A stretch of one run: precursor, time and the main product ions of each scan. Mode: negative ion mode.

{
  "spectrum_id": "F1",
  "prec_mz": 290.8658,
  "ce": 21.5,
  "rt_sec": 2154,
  "peakList": [[164.888,11],[258.876,100]]
}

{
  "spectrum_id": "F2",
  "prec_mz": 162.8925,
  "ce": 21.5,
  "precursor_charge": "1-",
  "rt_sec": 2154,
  "peakList": [[78.935,1],[91.020,2],[118.991,5],[119.049,4],[127.870,1],[162.893,100]]
}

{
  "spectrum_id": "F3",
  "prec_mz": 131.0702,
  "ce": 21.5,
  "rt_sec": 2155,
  "peakList": [[85.064,22],[87.044,100],[99.924,26],[113.925,41],[131.070,83]]
}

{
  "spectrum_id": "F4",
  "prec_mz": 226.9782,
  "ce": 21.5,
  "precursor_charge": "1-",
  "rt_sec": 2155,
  "peakList": [[68.994,8],[112.984,100]]
}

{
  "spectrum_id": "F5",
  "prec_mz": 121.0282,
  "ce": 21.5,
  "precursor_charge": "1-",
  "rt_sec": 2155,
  "peakList": [[70.919,3],[70.923,8],[94.028,3],[121.028,100]]
}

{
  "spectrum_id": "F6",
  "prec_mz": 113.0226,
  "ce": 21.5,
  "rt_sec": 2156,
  "peakList": [[68.994,100]]
}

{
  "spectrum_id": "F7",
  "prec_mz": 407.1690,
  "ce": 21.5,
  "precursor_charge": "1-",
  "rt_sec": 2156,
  "peakList": [[68.994,6],[112.984,100]]
}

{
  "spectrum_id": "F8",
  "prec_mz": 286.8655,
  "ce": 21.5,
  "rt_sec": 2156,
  "peakList": [[71.010,12],[71.014,9],[112.984,19],[160.888,10],[254.875,100],[255.876,6],[286.864,5]]
}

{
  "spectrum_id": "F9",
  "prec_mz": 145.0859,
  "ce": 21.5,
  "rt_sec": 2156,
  "peakList": [[83.049,28],[99.080,13],[100.932,37],[101.059,25],[101.932,7],[115.919,100],[116.920,11],[145.086,23]]
}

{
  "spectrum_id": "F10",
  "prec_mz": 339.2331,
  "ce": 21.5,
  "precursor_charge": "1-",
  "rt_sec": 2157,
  "peakList": [[163.111,4],[339.233,100]]
}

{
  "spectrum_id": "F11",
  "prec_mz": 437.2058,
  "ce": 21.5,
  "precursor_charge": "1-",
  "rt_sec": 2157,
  "peakList": [[68.994,10],[112.984,100]]
}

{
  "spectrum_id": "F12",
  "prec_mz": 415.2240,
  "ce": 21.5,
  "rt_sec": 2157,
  "peakList": [[112.984,25],[197.153,19],[200.851,38],[212.910,100],[213.912,69],[241.913,38]]
}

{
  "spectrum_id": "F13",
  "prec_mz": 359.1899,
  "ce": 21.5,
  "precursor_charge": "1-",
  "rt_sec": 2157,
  "peakList": [[71.081,100],[89.920,20],[112.984,51],[152.165,19],[156.851,18],[233.165,73],[248.782,17],[273.014,21],[275.737,17],[282.060,25],[295.181,60],[359.186,38]]
}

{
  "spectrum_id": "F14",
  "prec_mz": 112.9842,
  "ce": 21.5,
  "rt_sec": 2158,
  "peakList": [[68.994,100],[112.984,10]]
}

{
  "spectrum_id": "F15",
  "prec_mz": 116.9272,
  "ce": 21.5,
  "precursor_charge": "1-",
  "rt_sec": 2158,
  "peakList": [[73.028,3],[99.924,10],[100.925,1],[116.927,100]]
}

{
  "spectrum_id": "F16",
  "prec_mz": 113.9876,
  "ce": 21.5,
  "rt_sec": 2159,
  "peakList": [[57.033,5],[59.049,5],[68.994,100],[69.998,82],[113.988,15]]
}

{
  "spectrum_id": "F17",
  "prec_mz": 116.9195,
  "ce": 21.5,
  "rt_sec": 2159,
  "peakList": [[69.083,64],[73.028,29],[99.007,6],[99.924,100],[100.924,10]]
}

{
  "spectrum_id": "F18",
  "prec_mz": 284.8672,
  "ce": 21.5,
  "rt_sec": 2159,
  "peakList": [[112.984,12],[158.890,9],[252.877,100]]
}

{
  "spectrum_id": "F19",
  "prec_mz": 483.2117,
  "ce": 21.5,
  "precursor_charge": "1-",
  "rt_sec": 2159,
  "peakList": [[75.069,11],[100.932,24],[112.984,49],[115.920,38],[158.975,100],[199.850,13],[309.902,23],[310.901,20],[335.015,11],[394.339,13],[405.478,13]]
}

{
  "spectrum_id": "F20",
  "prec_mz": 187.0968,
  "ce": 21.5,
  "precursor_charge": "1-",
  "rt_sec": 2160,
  "peakList": [[59.012,2],[99.924,5],[115.919,3],[116.927,3],[125.096,44],[142.897,12],[143.898,17],[158.892,19],[159.893,26],[187.097,100]]
}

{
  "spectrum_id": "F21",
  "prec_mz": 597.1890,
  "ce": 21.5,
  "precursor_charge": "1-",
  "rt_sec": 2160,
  "peakList": [[70.880,11],[100.932,19],[112.984,17],[115.919,45],[158.975,100]]
}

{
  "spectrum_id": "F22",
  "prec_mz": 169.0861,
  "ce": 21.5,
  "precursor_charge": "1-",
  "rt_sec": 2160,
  "peakList": [[71.049,9],[97.064,8],[125.060,8],[125.096,100],[169.086,43]]
}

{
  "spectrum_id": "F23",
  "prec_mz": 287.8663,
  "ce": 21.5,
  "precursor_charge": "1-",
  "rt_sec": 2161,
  "peakList": [[161.888,10],[255.876,100]]
}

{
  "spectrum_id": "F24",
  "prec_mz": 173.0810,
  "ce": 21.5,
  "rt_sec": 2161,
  "peakList": [[59.012,10],[101.060,3],[106.983,2],[111.080,51],[112.084,3],[112.984,11],[127.112,4],[129.054,5],[129.091,5],[129.878,3],[154.193,2],[155.887,4],[156.893,5],[173.081,100]]
}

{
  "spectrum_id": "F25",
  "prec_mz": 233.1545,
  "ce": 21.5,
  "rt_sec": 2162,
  "peakList": [[100.925,2],[112.984,7],[138.999,20],[157.884,6],[158.884,4],[158.892,6],[159.065,2],[159.893,7],[188.942,7],[200.866,5],[200.939,26],[201.865,3],[201.940,26],[233.153,100]]
}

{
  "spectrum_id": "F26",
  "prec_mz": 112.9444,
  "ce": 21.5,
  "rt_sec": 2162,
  "peakList": [[68.994,100]]
}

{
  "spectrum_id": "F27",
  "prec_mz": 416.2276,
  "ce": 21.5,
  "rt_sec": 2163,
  "peakList": [[52.982,75],[76.976,75],[85.086,82],[145.035,78],[188.954,75],[214.911,100],[298.857,79]]
}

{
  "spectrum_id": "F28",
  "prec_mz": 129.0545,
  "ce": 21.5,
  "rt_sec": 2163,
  "peakList": [[61.987,22],[66.889,20],[85.028,100],[101.023,26],[116.944,19],[129.054,37]]
}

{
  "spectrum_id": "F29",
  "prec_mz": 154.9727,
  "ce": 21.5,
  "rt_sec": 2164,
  "peakList": [[58.990,11],[60.986,29],[68.994,19],[112.984,100]]
}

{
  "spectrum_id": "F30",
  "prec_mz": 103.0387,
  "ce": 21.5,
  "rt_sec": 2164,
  "peakList": [[57.033,100],[59.012,6],[59.049,27],[61.987,6],[103.038,20]]
}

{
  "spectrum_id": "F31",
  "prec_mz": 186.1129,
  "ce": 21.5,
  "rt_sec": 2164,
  "peakList": [[97.065,3],[125.096,57],[142.094,3],[142.897,15],[158.892,22],[169.085,3],[186.113,100]]
}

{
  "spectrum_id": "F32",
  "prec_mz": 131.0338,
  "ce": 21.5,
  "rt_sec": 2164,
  "peakList": [[85.064,43],[87.044,100],[99.924,31],[113.925,44],[131.034,39]]
}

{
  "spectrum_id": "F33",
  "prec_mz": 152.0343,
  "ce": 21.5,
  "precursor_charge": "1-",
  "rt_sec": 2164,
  "peakList": [[78.957,3],[108.043,3],[120.895,5],[122.036,5],[152.034,100]]
}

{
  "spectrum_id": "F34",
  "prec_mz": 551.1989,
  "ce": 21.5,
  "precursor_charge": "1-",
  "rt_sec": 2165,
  "peakList": [[68.994,10],[112.984,100]]
}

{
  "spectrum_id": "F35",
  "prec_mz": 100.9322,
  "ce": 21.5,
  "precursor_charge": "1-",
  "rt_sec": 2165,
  "peakList": [[78.876,2],[93.014,2],[100.932,100]]
}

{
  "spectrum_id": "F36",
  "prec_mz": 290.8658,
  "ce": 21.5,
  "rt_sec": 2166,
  "peakList": [[70.977,7],[164.888,8],[258.876,100]]
}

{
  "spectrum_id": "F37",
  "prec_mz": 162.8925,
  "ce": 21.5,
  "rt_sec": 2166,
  "peakList": [[71.012,1],[118.991,5],[119.049,5],[162.893,100]]
}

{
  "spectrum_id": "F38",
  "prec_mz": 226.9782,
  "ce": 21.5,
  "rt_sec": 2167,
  "peakList": [[68.994,8],[112.984,100]]
}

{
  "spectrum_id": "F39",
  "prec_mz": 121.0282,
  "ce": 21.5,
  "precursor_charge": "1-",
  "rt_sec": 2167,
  "peakList": [[66.522,2],[70.420,15],[77.669,2],[94.029,3],[121.028,100]]
}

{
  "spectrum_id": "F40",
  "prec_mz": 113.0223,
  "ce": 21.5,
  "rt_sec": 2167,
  "peakList": [[68.994,100]]
}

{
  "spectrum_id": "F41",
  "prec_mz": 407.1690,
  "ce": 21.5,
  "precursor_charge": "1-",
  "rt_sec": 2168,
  "peakList": [[68.994,7],[112.984,100]]
}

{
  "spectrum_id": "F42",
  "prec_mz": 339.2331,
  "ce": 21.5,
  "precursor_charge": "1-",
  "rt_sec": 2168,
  "peakList": [[163.111,4],[339.233,100]]
}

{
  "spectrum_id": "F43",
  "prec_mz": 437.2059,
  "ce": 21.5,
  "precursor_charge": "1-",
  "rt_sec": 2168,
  "peakList": [[68.994,11],[112.984,100]]
}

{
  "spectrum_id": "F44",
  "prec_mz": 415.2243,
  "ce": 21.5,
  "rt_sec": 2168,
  "peakList": [[112.984,33],[200.850,24],[212.911,100],[213.912,71],[241.913,50],[242.914,35],[298.849,32]]
}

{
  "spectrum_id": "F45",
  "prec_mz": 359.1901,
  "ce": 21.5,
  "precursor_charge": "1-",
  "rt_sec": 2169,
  "peakList": [[64.066,21],[71.057,19],[112.984,56],[200.778,23],[233.165,100],[295.183,32],[318.385,25],[359.188,28]]
}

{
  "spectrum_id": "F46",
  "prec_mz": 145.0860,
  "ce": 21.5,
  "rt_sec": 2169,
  "peakList": [[83.049,27],[99.080,16],[99.925,4],[100.932,37],[101.059,27],[101.933,4],[115.919,100],[116.920,8],[145.086,23]]
}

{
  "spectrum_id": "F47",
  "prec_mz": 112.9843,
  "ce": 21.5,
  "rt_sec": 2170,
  "peakList": [[68.994,100],[112.984,9]]
}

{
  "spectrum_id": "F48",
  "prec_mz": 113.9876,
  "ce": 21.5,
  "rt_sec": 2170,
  "peakList": [[59.049,6],[68.994,100],[69.998,97],[113.988,19]]
}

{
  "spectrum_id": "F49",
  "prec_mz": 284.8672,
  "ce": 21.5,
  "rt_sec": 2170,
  "peakList": [[112.984,10],[158.890,11],[252.877,100]]
}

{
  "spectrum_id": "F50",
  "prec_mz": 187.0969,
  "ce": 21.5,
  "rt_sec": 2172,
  "peakList": [[99.924,7],[115.920,5],[116.928,3],[125.096,46],[126.099,3],[142.897,13],[143.071,3],[143.106,2],[143.898,17],[158.892,18],[159.893,28],[169.086,2],[187.097,100]]
}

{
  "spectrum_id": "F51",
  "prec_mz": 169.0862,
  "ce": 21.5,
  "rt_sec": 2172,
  "peakList": [[68.993,77],[71.049,9],[125.059,7],[125.096,100],[169.086,36]]
}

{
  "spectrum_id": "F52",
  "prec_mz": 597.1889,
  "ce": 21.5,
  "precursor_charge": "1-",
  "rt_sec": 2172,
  "peakList": [[100.932,21],[112.984,18],[115.919,51],[158.975,100],[309.901,4]]
}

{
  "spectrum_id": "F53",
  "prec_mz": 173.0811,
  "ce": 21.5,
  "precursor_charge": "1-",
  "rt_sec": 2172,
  "peakList": [[59.012,7],[78.953,4],[99.924,3],[104.952,2],[111.080,47],[112.984,12],[125.927,2],[127.111,4],[129.055,2],[129.090,2],[129.879,4],[155.886,4],[156.894,5],[173.081,100]]
}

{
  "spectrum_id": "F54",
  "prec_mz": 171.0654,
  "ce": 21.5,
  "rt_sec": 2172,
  "peakList": [[68.994,10],[71.048,8],[74.960,32],[76.956,53],[83.048,7],[102.955,15],[109.064,12],[112.984,100],[127.075,93],[127.112,11],[171.065,53]]
}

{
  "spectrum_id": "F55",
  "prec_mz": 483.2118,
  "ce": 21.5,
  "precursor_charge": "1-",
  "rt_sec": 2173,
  "peakList": [[53.075,9],[69.059,10],[91.977,11],[100.932,25],[112.984,38],[115.919,41],[158.974,100],[200.851,13],[251.941,11],[310.902,18]]
}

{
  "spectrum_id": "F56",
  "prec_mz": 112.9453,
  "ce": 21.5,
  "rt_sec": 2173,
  "peakList": [[68.994,100]]
}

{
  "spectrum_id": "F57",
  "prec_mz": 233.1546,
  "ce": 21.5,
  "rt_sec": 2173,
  "peakList": [[112.984,7],[138.999,23],[157.884,7],[158.884,3],[158.893,4],[159.065,2],[159.893,9],[176.941,2],[188.943,7],[200.866,3],[200.939,27],[201.864,3],[201.940,26],[233.153,100]]
}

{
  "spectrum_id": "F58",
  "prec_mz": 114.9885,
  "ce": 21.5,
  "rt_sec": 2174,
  "peakList": [[68.994,100],[71.012,8],[71.049,4],[97.930,7],[99.924,37],[114.988,11]]
}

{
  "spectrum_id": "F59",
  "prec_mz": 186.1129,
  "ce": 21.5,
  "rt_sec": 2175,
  "peakList": [[99.925,5],[125.096,62],[142.897,15],[158.892,20],[186.113,100]]
}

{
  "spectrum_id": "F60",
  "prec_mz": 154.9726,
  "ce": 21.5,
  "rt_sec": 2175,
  "peakList": [[58.990,13],[60.986,30],[68.994,17],[112.984,100]]
}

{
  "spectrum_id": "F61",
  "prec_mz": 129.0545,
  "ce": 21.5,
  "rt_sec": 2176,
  "peakList": [[61.987,28],[85.028,100],[101.023,18]]
}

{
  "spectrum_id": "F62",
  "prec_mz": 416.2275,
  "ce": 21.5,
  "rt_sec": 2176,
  "peakList": [[83.914,66],[212.909,94],[214.911,100],[315.875,65]]
}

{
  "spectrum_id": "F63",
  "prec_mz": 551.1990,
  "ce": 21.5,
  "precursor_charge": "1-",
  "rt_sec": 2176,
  "peakList": [[68.994,11],[112.984,100]]
}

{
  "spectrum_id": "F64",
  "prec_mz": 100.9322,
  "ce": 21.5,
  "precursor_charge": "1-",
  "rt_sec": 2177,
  "peakList": [[99.924,43],[100.925,62],[100.932,100],[100.945,46],[101.023,2]]
}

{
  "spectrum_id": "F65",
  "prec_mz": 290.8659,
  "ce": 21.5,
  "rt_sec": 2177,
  "peakList": [[70.979,7],[164.888,12],[258.876,100]]
}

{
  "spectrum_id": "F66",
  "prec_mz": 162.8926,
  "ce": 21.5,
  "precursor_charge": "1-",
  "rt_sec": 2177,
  "peakList": [[53.987,1],[71.012,1],[91.021,1],[118.992,4],[119.049,4],[162.893,100]]
}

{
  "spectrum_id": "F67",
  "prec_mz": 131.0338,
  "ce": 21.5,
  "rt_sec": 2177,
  "peakList": [[59.012,12],[85.064,40],[87.044,100],[99.924,16],[110.083,11],[113.925,35],[131.034,32]]
}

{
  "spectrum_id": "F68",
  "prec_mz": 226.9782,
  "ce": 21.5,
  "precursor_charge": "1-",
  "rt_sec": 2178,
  "peakList": [[68.994,8],[112.984,100]]
}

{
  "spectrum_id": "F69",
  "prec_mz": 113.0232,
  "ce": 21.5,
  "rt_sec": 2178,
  "peakList": [[68.994,100]]
}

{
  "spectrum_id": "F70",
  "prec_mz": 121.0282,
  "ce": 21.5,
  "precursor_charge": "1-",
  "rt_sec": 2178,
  "peakList": [[75.911,2],[81.092,2],[90.994,2],[94.028,3],[121.028,100]]
}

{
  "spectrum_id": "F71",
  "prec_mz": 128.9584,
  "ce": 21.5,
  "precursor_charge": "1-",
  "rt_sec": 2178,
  "peakList": [[61.987,32],[85.028,100],[101.023,56]]
}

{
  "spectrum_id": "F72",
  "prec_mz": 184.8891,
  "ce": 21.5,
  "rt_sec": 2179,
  "peakList": [[69.003,4],[140.899,64],[141.091,51],[156.894,100],[184.889,23]]
}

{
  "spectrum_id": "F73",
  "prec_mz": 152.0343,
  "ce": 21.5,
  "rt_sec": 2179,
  "peakList": [[70.884,8],[70.888,10],[108.044,5],[122.036,5],[152.034,100]]
}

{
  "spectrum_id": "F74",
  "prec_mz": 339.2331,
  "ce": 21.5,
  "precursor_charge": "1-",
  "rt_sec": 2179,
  "peakList": [[163.111,3],[339.233,100]]
}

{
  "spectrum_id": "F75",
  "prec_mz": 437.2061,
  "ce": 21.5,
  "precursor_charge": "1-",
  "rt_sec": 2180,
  "peakList": [[68.994,9],[112.984,100]]
}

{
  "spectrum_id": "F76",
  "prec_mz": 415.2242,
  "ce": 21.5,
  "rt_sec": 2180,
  "peakList": [[84.927,17],[105.884,21],[112.984,27],[115.920,23],[166.821,17],[170.964,21],[200.851,26],[212.910,100],[213.912,74],[214.920,23],[216.845,31],[241.914,46],[242.914,38],[354.036,18]]
}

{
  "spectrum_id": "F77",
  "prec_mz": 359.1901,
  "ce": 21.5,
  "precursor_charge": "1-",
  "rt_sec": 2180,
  "peakList": [[67.945,25],[74.907,25],[110.069,23],[112.984,49],[135.058,24],[215.944,28],[233.165,100],[295.180,43]]
}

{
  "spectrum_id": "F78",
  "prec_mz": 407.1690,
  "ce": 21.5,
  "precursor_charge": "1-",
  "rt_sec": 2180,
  "peakList": [[68.994,6],[112.984,100]]
}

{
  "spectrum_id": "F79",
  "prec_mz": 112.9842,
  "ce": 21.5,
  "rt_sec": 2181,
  "peakList": [[68.994,100],[112.984,10]]
}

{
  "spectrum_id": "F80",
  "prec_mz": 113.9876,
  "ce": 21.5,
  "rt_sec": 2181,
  "peakList": [[57.033,5],[59.049,6],[68.994,100],[69.998,91],[113.988,19]]
}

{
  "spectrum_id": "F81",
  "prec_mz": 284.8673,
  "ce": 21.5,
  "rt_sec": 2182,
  "peakList": [[71.012,13],[112.984,16],[158.890,11],[252.877,100]]
}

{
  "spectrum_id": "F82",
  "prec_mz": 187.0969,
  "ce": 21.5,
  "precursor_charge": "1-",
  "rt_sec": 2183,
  "peakList": [[99.924,5],[115.919,3],[125.096,46],[126.099,3],[129.935,2],[142.897,13],[143.070,3],[143.898,16],[158.892,19],[159.893,25],[187.097,100]]
}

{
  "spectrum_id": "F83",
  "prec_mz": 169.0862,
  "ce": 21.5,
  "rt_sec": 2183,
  "peakList": [[71.049,9],[97.065,5],[123.080,4],[125.059,6],[125.096,100],[169.086,49]]
}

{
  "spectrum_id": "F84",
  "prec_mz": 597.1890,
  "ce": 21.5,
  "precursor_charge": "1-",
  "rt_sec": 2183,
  "peakList": [[100.932,19],[112.984,15],[115.919,46],[158.974,100],[309.901,5]]
}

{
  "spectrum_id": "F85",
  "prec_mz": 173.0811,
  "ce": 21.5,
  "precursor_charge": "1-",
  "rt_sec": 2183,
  "peakList": [[59.012,7],[78.953,4],[99.924,3],[111.080,62],[112.083,3],[112.984,12],[117.060,3],[127.112,5],[129.055,6],[129.091,6],[129.877,3],[155.887,4],[156.894,5],[173.081,100]]
}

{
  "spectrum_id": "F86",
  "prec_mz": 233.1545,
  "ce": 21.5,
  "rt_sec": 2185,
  "peakList": [[83.049,2],[112.984,8],[138.999,25],[157.884,8],[158.884,3],[158.893,6],[159.066,2],[159.893,8],[188.942,8],[200.866,3],[200.939,29],[201.865,3],[201.940,28],[233.153,100]]
}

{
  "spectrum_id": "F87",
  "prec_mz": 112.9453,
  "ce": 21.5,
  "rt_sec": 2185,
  "peakList": [[68.994,100]]
}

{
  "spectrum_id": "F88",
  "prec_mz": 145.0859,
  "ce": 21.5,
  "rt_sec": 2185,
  "peakList": [[70.882,5],[70.886,18],[83.049,25],[99.080,11],[100.932,37],[101.059,22],[101.932,5],[115.919,100],[116.919,10],[116.927,5],[145.086,26]]
}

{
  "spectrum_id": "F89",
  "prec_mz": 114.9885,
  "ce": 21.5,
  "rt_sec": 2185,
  "peakList": [[68.994,100],[69.998,5],[71.012,6],[97.930,7],[99.924,41],[100.002,4],[114.989,7]]
}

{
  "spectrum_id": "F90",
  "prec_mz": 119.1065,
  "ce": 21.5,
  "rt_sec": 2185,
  "peakList": [[61.987,100],[68.881,37],[99.924,44],[100.924,60],[101.923,49]]
}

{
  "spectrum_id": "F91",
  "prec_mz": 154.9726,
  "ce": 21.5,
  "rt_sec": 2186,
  "peakList": [[58.990,11],[60.986,27],[68.994,19],[112.984,100]]
}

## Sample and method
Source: Solanum lycopersicum
Instrument: Thermo Q Exactive Plus Orbitrap
Material: roots
Treatment: control (no waterlogging)
Strain: Moneymaker
Method: C30 reversed phase, negative mode
Extract: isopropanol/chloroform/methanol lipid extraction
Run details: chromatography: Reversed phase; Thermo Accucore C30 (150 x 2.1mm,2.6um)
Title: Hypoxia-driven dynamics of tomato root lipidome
